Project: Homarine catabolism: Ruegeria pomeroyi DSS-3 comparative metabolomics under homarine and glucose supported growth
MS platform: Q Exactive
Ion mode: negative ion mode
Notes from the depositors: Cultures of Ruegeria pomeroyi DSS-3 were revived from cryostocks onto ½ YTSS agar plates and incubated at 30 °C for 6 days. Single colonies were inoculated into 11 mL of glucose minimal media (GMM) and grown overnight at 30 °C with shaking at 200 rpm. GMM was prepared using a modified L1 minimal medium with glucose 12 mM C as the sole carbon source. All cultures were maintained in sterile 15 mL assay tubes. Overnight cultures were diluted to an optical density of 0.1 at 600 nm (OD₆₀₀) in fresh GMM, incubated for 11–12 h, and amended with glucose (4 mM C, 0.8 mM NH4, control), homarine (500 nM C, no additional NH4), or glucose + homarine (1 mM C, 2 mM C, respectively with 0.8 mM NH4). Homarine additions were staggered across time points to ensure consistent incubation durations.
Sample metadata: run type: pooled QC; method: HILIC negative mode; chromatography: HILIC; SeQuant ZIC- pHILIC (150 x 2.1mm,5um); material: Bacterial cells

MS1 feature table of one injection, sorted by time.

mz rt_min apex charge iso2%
162.902 2.38 6.0e4 - -
118.003 2.38 3.6e4 - -
94.003 2.39 3.9e4 - -
76.987 2.43 1.1e5 - -
74.992 2.43 4.7e4 - -
80.916 2.43 3.8e4 - -
248.080 2.43 3.6e4 - -
239.105 2.43 3.1e4 - -
99.055 2.43 3.1e4 - -
101.034 2.43 3.0e4 - -
227.375 2.44 3.5e4 - -
122.966 2.46 7.0e4 - -
213.088 2.46 3.3e4 - -
272.019 2.47 4.2e4 - -
84.019 2.49 4.8e4 - -
132.019 2.49 3.6e4 - -
100.003 2.49 3.2e4 - -
71.013 2.50 4.6e4 - -
160.062 2.50 4.2e4 - -
179.057 2.50 4.0e4 - -
112.050 2.50 3.6e4 - -
129.029 2.50 3.2e4 - -
236.124 2.52 3.1e4 - -
157.011 2.52 3.0e4 - -
61.004 2.55 3.9e4 - -
61.005 2.55 3.3e4 - -
123.901 2.55 3.1e4 - -
162.959 2.57 6.2e4 - -
165.019 2.57 3.0e4 - -
96.959 2.59 9.9e4 - -
206.046 2.59 5.0e4 - -
152.985 2.59 4.5e4 - -
204.913 2.63 4.6e4 - -
89.013 2.63 4.5e4 - -
133.040 2.65 5.3e4 - -
68.994 2.65 3.7e4 - -
139.974 2.65 3.1e4 - -
102.055 2.66 1.1e5 - -
166.956 2.66 4.7e4 - -
140.009 2.66 4.5e4 - -
61.027 2.66 4.0e4 - -
265.157 2.66 3.7e4 - -
61.026 2.66 3.7e4 - -
227.372 2.68 3.7e4 - -
191.093 2.68 3.6e4 - -
174.078 2.70 3.6e4 - -
121.003 2.70 3.5e4 - -
96.959 2.71 1.6e5 - -
93.033 2.73 9.1e4 - -
61.017 2.73 7.0e4 - -
170.996 2.76 5.0e4 - -
241.217 2.78 3.9e4 - -
227.368 2.78 3.4e4 - -
107.037 2.82 3.8e4 - -
257.239 2.82 3.1e4 - -
136.051 2.84 2.4e5 - -
96.055 2.84 1.3e5 - -
122.035 2.84 1.2e5 - -
108.019 2.84 1.0e5 - -
121.040 2.84 9.1e4 - -
98.035 2.84 5.5e4 - -
184.062 2.84 4.1e4 - -
104.024 2.84 3.8e4 - -
151.050 2.84 3.3e4 - -
151.062 2.84 3.1e4 - -
158.071 2.84 3.1e4 - -
210.078 2.84 3.1e4 - -
94.003 2.84 2.9e4 - -
115.075 2.86 1.2e5 - -
76.987 2.86 8.0e4 - -
72.992 2.86 5.0e4 - -
115.050 2.86 3.3e4 - -
339.200 2.87 4.0e4 - -
228.931 2.89 4.0e4 - -
61.027 2.90 3.6e4 - -
214.081 2.92 6.7e4 - -
234.932 2.92 4.6e4 - -
61.002 2.94 4.8e4 - -
473.282 2.97 1.1e5 - -
133.059 2.97 4.2e4 - -
119.024 2.97 4.2e4 - -
310.902 2.97 3.1e4 - -
61.004 2.98 4.5e4 - -
227.362 2.98 3.9e4 - -
80.916 3.00 3.3e4 - -
163.062 3.02 2.0e5 - -
95.024 3.02 1.7e5 - -
66.008 3.02 1.7e5 - -
131.035 3.02 1.6e5 - -
177.077 3.02 1.1e5 - -
125.035 3.02 1.1e5 - -
149.046 3.02 1.1e5 - -
135.067 3.02 9.1e4 - -
121.040 3.02 8.2e4 - -
140.045 3.02 6.3e4 - -
126.030 3.02 6.1e4 - -
135.055 3.02 5.2e4 - -
139.050 3.02 4.9e4 - -
200.093 3.02 4.7e4 - -
174.078 3.02 4.3e4 - -
94.029 3.02 4.1e4 - -
68.994 3.02 3.7e4 - -
148.062 3.02 3.2e4 - -
277.144 3.05 3.3e4 - -
128.053 3.05 3.2e4 - -
61.026 3.08 3.9e4 - -
123.901 3.08 3.8e4 - -
258.921 3.09 4.2e4 - -
227.364 3.09 3.1e4 - -
156.056 3.11 4.4e4 - -
61.027 3.13 3.1e4 - -
148.062 3.13 3.0e4 - -
162.078 3.14 7.0e4 - -
186.078 3.16 1.2e5 - -
89.013 3.16 4.8e4 - -
225.089 3.16 4.5e4 - -
116.024 3.16 4.2e4 - -
119.024 3.16 3.1e4 - -
108.038 3.16 3.0e4 - -
76.987 3.18 5.0e4 - -
206.163 3.22 4.8e4 - -
336.898 3.22 3.8e4 - -
214.081 3.24 7.8e4 - -
138.066 3.27 1.5e5 - -
134.071 3.27 7.8e4 - -
99.055 3.27 4.8e4 - -
94.003 3.27 4.4e4 - -
164.082 3.27 3.9e4 - -
119.024 3.27 3.7e4 - -
96.959 3.27 3.1e4 - -
108.995 3.29 3.5e4 - -
72.992 3.32 3.7e4 - -
294.179 3.32 3.5e4 - -
80.916 3.35 3.7e4 - -
233.066 3.37 1.3e5 - -
120.019 3.37 3.5e4 - -
297.153 3.37 3.4e4 - -
95.060 3.37 3.4e4 - -
84.044 3.37 3.2e4 - -
285.271 3.37 3.1e4 - -
122.071 3.37 3.0e4 - -
166.956 3.39 3.9e4 - -
215.056 3.39 3.1e4 - -
175.062 3.40 1.1e5 - -
162.066 3.40 1.1e5 - -
213.073 3.40 9.9e4 - -
198.078 3.40 9.7e4 - -
200.094 3.40 5.4e4 - -
204.089 3.40 5.3e4 - -
98.035 3.40 5.1e4 - -
85.039 3.40 4.9e4 - -
210.078 3.40 4.5e4 - -
225.089 3.40 4.4e4 - -
201.077 3.40 4.1e4 - -
191.057 3.40 3.7e4 - -
118.040 3.42 1.6e5 - -
147.067 3.42 1.3e5 - -
152.034 3.42 3.3e4 - -
108.038 3.42 3.1e4 - -
71.013 3.42 3.0e4 - -
136.990 3.47 3.9e4 - -
269.249 3.48 3.5e4 - -
157.086 3.48 3.1e4 - -
80.916 3.48 3.0e4 - -
216.088 3.50 3.9e4 - -
110.024 3.50 3.0e4 - -
474.286 3.51 4.5e4 - -
121.003 3.51 4.2e4 - -
265.157 3.51 3.2e4 - -
236.124 3.53 5.1e4 - -
310.902 3.53 3.7e4 - -
313.931 3.53 3.2e4 - -
99.925 3.55 3.9e4 - -
227.354 3.56 3.8e4 - -
241.217 3.56 3.2e4 - -
148.062 3.58 3.5e4 - -
337.331 3.59 3.6e4 - -
188.939 3.61 5.9e4 - -
169.069 3.63 7.5e4 - -
61.004 3.63 5.3e4 - -
168.066 3.66 7.6e4 - -
115.050 3.67 3.1e4 - -
111.055 3.69 2.0e5 - -
76.987 3.69 8.9e4 - -
172.062 3.69 8.7e4 - -
161.082 3.69 8.3e4 - -
160.062 3.69 4.2e4 - -
150.030 3.69 4.2e4 - -
158.071 3.69 3.3e4 - -
168.999 3.72 4.3e4 - -
336.899 3.72 3.3e4 - -
132.019 3.75 4.1e4 - -
195.905 3.77 6.0e4 - -
71.013 3.78 4.0e4 - -
118.926 3.78 3.1e4 - -
178.026 3.78 3.0e4 - -
126.904 3.78 2.9e4 - -
122.024 3.80 3.2e4 - -
160.972 3.82 4.9e4 - -
166.015 3.82 3.2e4 - -
357.062 3.83 4.7e4 - -
164.034 3.83 3.1e4 - -
110.975 3.85 1.8e5 - -
165.019 3.85 3.0e4 - -
158.045 3.90 2.6e5 - -
130.040 3.90 2.2e5 - -
118.040 3.90 2.0e5 - -
76.011 3.90 5.9e4 - -
76.987 3.90 4.7e4 - -
228.089 3.90 4.4e4 - -
71.013 3.90 3.1e4 - -
107.043 3.91 2.0e5 - -
157.051 3.91 1.8e5 - -
159.067 3.91 1.6e5 - -
173.082 3.91 1.0e5 - -
93.008 3.91 9.3e4 - -
144.056 3.91 9.2e4 - -
89.013 3.91 4.9e4 - -
204.089 3.91 4.4e4 - -
236.124 3.91 3.0e4 - -
82.953 3.93 2.6e5 - -
133.051 3.93 2.5e5 - -
150.066 3.93 2.4e5 - -
131.035 3.93 1.9e5 - -
147.067 3.93 1.8e5 - -
177.077 3.93 1.5e5 - -
135.067 3.93 1.5e5 - -
162.066 3.93 1.3e5 - -
189.077 3.93 1.1e5 - -
146.071 3.93 8.6e4 - -
172.062 3.93 8.1e4 - -
173.046 3.93 7.3e4 - -
187.062 3.93 7.0e4 - -
174.078 3.93 6.2e4 - -
188.057 3.93 5.7e4 - -
216.089 3.93 5.5e4 - -
243.100 3.93 5.0e4 - -
94.029 3.93 4.8e4 - -
124.050 3.94 2.6e5 - -
95.024 3.94 2.5e5 - -
98.023 3.94 2.2e5 - -
108.019 3.94 1.9e5 - -
125.034 3.94 1.8e5 - -
149.046 3.94 1.8e5 - -
175.062 3.94 1.8e5 - -
138.066 3.94 1.8e5 - -
111.019 3.94 1.7e5 - -
97.039 3.94 1.6e5 - -
179.057 3.94 1.4e5 - -
152.046 3.94 1.4e5 - -
96.008 3.94 1.4e5 - -
134.071 3.94 1.4e5 - -
202.073 3.94 1.3e5 - -
121.040 3.94 1.2e5 - -
113.034 3.94 1.2e5 - -
98.035 3.94 1.1e5 - -
87.008 3.94 1.1e5 - -
164.046 3.94 1.1e5 - -
161.046 3.94 1.1e5 - -
69.008 3.94 1.1e5 - -
84.019 3.94 1.1e5 - -
160.062 3.94 1.0e5 - -
67.029 3.94 1.0e5 - -
140.045 3.94 9.7e4 - -
190.073 3.94 9.6e4 - -
148.062 3.94 9.6e4 - -
139.050 3.94 9.4e4 - -
137.035 3.94 9.3e4 - -
72.992 3.94 8.9e4 - -
167.057 3.94 8.6e4 - -
127.050 3.94 8.4e4 - -
165.077 3.94 8.2e4 - -
112.039 3.94 8.0e4 - -
126.030 3.94 7.7e4 - -
138.030 3.94 7.5e4 - -
94.003 3.94 7.2e4 - -
150.030 3.94 7.0e4 - -
160.051 3.94 6.3e4 - -
191.057 3.94 6.3e4 - -
133.040 3.94 6.3e4 - -
123.019 3.94 5.8e4 - -
201.077 3.94 5.6e4 - -
135.030 3.94 5.5e4 - -
120.019 3.94 5.5e4 - -
110.024 3.94 5.3e4 - -
100.003 3.94 5.2e4 - -
123.030 3.94 5.0e4 - -
184.062 3.94 4.9e4 - -
178.062 3.94 4.5e4 - -
155.045 3.94 4.2e4 - -
178.073 3.94 4.1e4 - -
101.034 3.94 4.1e4 - -
227.349 3.94 3.9e4 - -
97.003 3.94 3.6e4 - -
79.029 3.94 3.6e4 - -
277.145 3.94 3.4e4 - -
74.993 3.94 3.3e4 - -
214.081 3.98 6.8e4 - -
215.092 3.98 3.7e4 - -
222.158 3.98 3.2e4 - -
84.950 3.99 1.2e5 - -
119.024 3.99 7.8e4 - -
225.089 3.99 5.4e4 - -
194.076 3.99 5.3e4 - -
203.093 3.99 3.5e4 - -
156.056 3.99 3.1e4 - -
207.066 4.01 2.6e5 1 -
248.973 4.01 1.3e5 - -
96.055 4.01 1.0e5 - -
198.078 4.01 7.9e4 - -
90.009 4.01 7.7e4 - -
164.082 4.01 5.4e4 - -
118.004 4.01 4.2e4 - -
122.035 4.02 1.7e5 - -
163.062 4.02 1.7e5 - -
108.055 4.02 9.9e4 - -
163.076 4.02 4.9e4 - -
157.086 4.02 3.0e4 - -
116.034 4.04 3.9e4 - -
228.932 4.04 3.6e4 - -
232.924 4.06 7.4e4 - -
155.946 4.06 3.3e4 - -
192.052 4.09 3.2e4 - -
183.067 4.12 3.7e4 - -
269.249 4.12 3.0e4 - -
127.050 4.13 4.9e4 - -
184.062 4.15 4.4e4 - -
285.271 4.15 4.1e4 - -
191.093 4.15 4.0e4 - -
158.071 4.15 3.8e4 - -
71.013 4.15 3.8e4 - -
257.239 4.15 3.5e4 - -
235.121 4.17 2.1e5 - -
61.026 4.17 4.6e4 - -
294.179 4.20 3.9e4 - -
166.957 4.21 4.1e4 - -
157.086 4.21 3.3e4 - -
213.073 4.23 8.7e4 - -
105.935 4.25 2.9e4 - -
61.001 4.26 2.7e5 - -
155.946 4.29 3.9e4 - -
121.003 4.29 3.4e4 - -
80.916 4.29 3.3e4 - -
74.993 4.31 3.7e4 - -
194.939 4.34 1.1e5 - -
61.036 4.36 8.3e4 - -
173.957 4.36 8.1e4 - -
61.005 4.36 5.1e4 - -
61.027 4.36 3.3e4 - -
135.970 4.36 3.2e4 - -
277.144 4.36 3.1e4 - -
61.016 4.37 5.0e4 - -
204.913 4.37 4.6e4 - -
241.217 4.37 4.1e4 - -
227.344 4.39 4.4e4 - -
66.008 4.41 1.3e5 - -
114.018 4.41 1.0e5 - -
104.024 4.41 3.7e4 - -
120.019 4.41 3.6e4 - -
108.995 4.42 4.2e4 - -
200.094 4.42 3.3e4 - -
164.034 4.44 3.9e4 - -
285.271 4.44 3.8e4 - -
265.157 4.47 3.2e4 - -
90.970 4.48 3.9e4 - -
78.918 4.48 3.4e4 - -
101.023 4.50 7.6e4 - -
116.024 4.50 7.0e4 - -
71.013 4.50 3.1e4 - -
126.030 4.50 3.1e4 - -
94.040 4.50 2.9e4 - -
337.331 4.52 3.4e4 - -
154.946 4.53 2.5e5 - -
123.901 4.53 4.5e4 - -
228.931 4.53 3.9e4 - -
171.102 4.53 3.4e4 - -
474.286 4.55 3.5e4 - -
118.926 4.55 3.0e4 - -
170.081 4.55 3.0e4 - -
171.067 4.56 2.2e5 - -
131.035 4.56 1.9e5 - -
159.067 4.56 1.8e5 - -
186.078 4.56 1.7e5 - -
146.071 4.56 1.1e5 - -
119.060 4.56 7.1e4 - -
146.035 4.56 7.0e4 - -
216.088 4.56 6.3e4 - -
183.067 4.56 5.1e4 - -
142.040 4.56 4.0e4 - -
122.071 4.56 3.4e4 - -
177.077 4.58 9.8e4 - -
161.082 4.58 7.2e4 - -
174.078 4.58 5.4e4 - -
133.040 4.58 4.7e4 - -
204.089 4.58 3.7e4 - -
148.062 4.58 3.4e4 - -
156.943 4.58 3.1e4 - -
107.043 4.60 2.3e5 - -
135.055 4.60 5.1e4 - -
228.089 4.60 3.8e4 - -
